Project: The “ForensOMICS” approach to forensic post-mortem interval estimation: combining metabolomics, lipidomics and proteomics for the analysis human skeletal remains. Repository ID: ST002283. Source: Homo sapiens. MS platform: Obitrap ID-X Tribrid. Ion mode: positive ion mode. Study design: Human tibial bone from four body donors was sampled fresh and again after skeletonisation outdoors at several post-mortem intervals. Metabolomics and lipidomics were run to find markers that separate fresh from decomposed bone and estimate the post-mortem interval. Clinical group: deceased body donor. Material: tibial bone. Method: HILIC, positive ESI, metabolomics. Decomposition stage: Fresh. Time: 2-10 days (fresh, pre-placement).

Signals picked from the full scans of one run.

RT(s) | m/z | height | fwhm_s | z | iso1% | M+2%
280 | 282.107 | 6.9e4 | 6 | - | - | -
281 | 170.128 | 2.4e5 | 5 | - | - | -
281 | 285.155 | 9.2e4 | 9 | - | - | -
281 | 171.076 | 1.2e5 | 6 | - | - | -
281 | 280.126 | 1.2e5 | 6 | - | - | -
281 | 170.092 | 1.0e5 | 10 | - | - | -
281 | 365.143 | 1.0e5 | 6 | - | - | -
281 | 110.071 | 9.7e4 | 5 | - | - | -
281 | 165.102 | 7.6e4 | 7 | - | - | -
281 | 456.184 | 6.4e4 | 8 | - | - | -
281 | 151.061 | 6.3e4 | 6 | - | - | -
282 | 254.053 | 1.3e5 | 6 | - | - | -
282 | 261.155 | 6.1e4 | 5 | - | - | -
282 | 199.071 | 3.6e5 | 6 | 1 | 9 | -
282 | 377.143 | 2.9e5 | 7 | - | - | -
284 | 355.160 | 3.5e5 | 7 | - | - | -
284 | 300.154 | 1.3e5 | 8 | - | - | -
284 | 211.118 | 1.2e5 | 5 | - | - | -
284 | 378.174 | 1.1e5 | 8 | - | - | -
284 | 292.126 | 1.1e5 | 9 | - | - | -
284 | 284.159 | 8.6e4 | 18 | - | - | -
284 | 430.228 | 7.9e4 | 7 | - | - | -
284 | 396.185 | 6.7e4 | 4 | - | - | -
284 | 315.165 | 6.6e4 | 10 | - | - | -
284 | 378.146 | 6.5e4 | 5 | - | - | -
284 | 946.150 | 6.4e4 | 6 | - | - | -
284 | 330.212 | 5.9e4 | 6 | - | - | -
286 | 726.521 | 3.3e5 | 4 | - | - | -
286 | 183.076 | 2.8e5 | 6 | - | - | -
286 | 226.118 | 2.5e5 | 6 | - | - | -
286 | 270.144 | 2.0e5 | 8 | - | - | -
286 | 363.165 | 2.0e5 | 6 | - | - | -
286 | 548.391 | 1.8e5 | 17 | - | - | -
286 | 339.165 | 1.7e5 | 23 | - | - | -
286 | 327.200 | 1.6e5 | 5 | - | - | -
286 | 309.095 | 1.4e5 | 4 | - | - | -
286 | 734.519 | 1.4e5 | 7 | - | - | -
286 | 468.307 | 1.4e5 | 6 | - | - | -
286 | 156.076 | 1.4e5 | 3 | - | - | -
286 | 508.324 | 1.4e5 | 13 | - | - | -
286 | 526.430 | 1.3e5 | 4 | - | - | -
286 | 577.365 | 1.3e5 | 3 | - | - | -
286 | 433.282 | 1.3e5 | 4 | - | - | -
286 | 300.201 | 1.2e5 | 27 | - | - | -
286 | 356.192 | 1.2e5 | 7 | - | - | -
286 | 643.906 | 1.2e5 | 13 | - | - | -
286 | 778.545 | 9.8e4 | 10 | - | - | -
286 | 508.455 | 9.3e4 | 7 | - | - | -
286 | 775.984 | 9.0e4 | 13 | - | - | -
286 | 843.580 | 9.0e4 | 15 | - | - | -
286 | 479.308 | 8.8e4 | 5 | - | - | -
286 | 638.971 | 8.7e4 | 12 | - | - | -
286 | 582.369 | 8.6e4 | 5 | - | - | -
286 | 401.261 | 6.9e4 | 5 | - | - | -
286 | 761.536 | 6.8e4 | 3 | - | - | -
286 | 385.148 | 6.6e4 | 5 | - | - | -
286 | 480.425 | 6.4e4 | 15 | - | - | -
286 | 553.019 | 6.3e4 | 2 | - | - | -
286 | 139.122 | 6.1e4 | 6 | - | - | -
286 | 411.223 | 5.7e4 | 5 | - | - | -
286 | 887.606 | 5.7e4 | 9 | 2 | 100 | -
287 | 492.244 | 3.3e5 | 5 | 1 | 25 | -
287 | 329.192 | 1.7e5 | 5 | - | - | -
287 | 201.134 | 1.6e5 | 9 | - | - | -
287 | 325.232 | 1.3e5 | 10 | - | - | -
287 | 316.197 | 1.3e5 | 6 | - | - | -
287 | 549.061 | 1.3e5 | 5 | - | - | -
287 | 567.025 | 1.2e5 | 38 | 3 | 76 | -
287 | 727.023 | 1.1e5 | 5 | - | - | -
287 | 287.232 | 1.0e5 | 6 | - | - | -
287 | 371.192 | 9.4e4 | 8 | - | - | -
287 | 568.733 | 9.3e4 | 6 | - | - | -
287 | 554.057 | 9.1e4 | 4 | - | - | -
287 | 865.594 | 6.0e4 | 6 | 2 | 109 | -
287 | 173.462 | 1.5e5 | 2 | - | - | -
288 | 734.017 | 3.2e5 | 13 | - | - | -
288 | 748.534 | 3.1e5 | 11 | - | - | -
288 | 792.560 | 1.9e5 | 4 | 1 | 19 | -
288 | 550.417 | 1.7e5 | 4 | - | - | -
288 | 563.401 | 1.7e5 | 18 | - | - | -
288 | 493.649 | 1.6e5 | 3 | - | - | -
288 | 537.675 | 1.5e5 | 6 | 3 | 79 | -
288 | 581.700 | 1.3e5 | 6 | - | - | -
288 | 467.300 | 1.1e5 | 4 | - | - | -
288 | 113.083 | 1.0e5 | 7 | - | - | -
288 | 119.060 | 1.0e5 | 5 | - | - | -
288 | 788.606 | 9.8e4 | 10 | 1 | 36 | -
288 | 445.287 | 9.5e4 | 6 | - | - | -
288 | 337.148 | 9.4e4 | 10 | - | - | -
288 | 993.745 | 9.2e4 | 15 | - | - | -
288 | 841.521 | 9.2e4 | 6 | - | - | -
288 | 379.160 | 8.8e4 | 21 | - | - | -
288 | 389.257 | 8.7e4 | 19 | - | - | -
288 | 624.955 | 7.2e4 | 4 | - | - | -
288 | 597.749 | 6.8e4 | 6 | - | - | -
288 | 511.827 | 6.6e4 | 4 | - | - | -
288 | 646.968 | 6.3e4 | 18 | - | - | -
288 | 710.447 | 6.3e4 | 14 | - | - | -
288 | 923.635 | 6.0e4 | 7 | - | - | -
288 | 349.182 | 5.9e4 | 6 | - | - | -
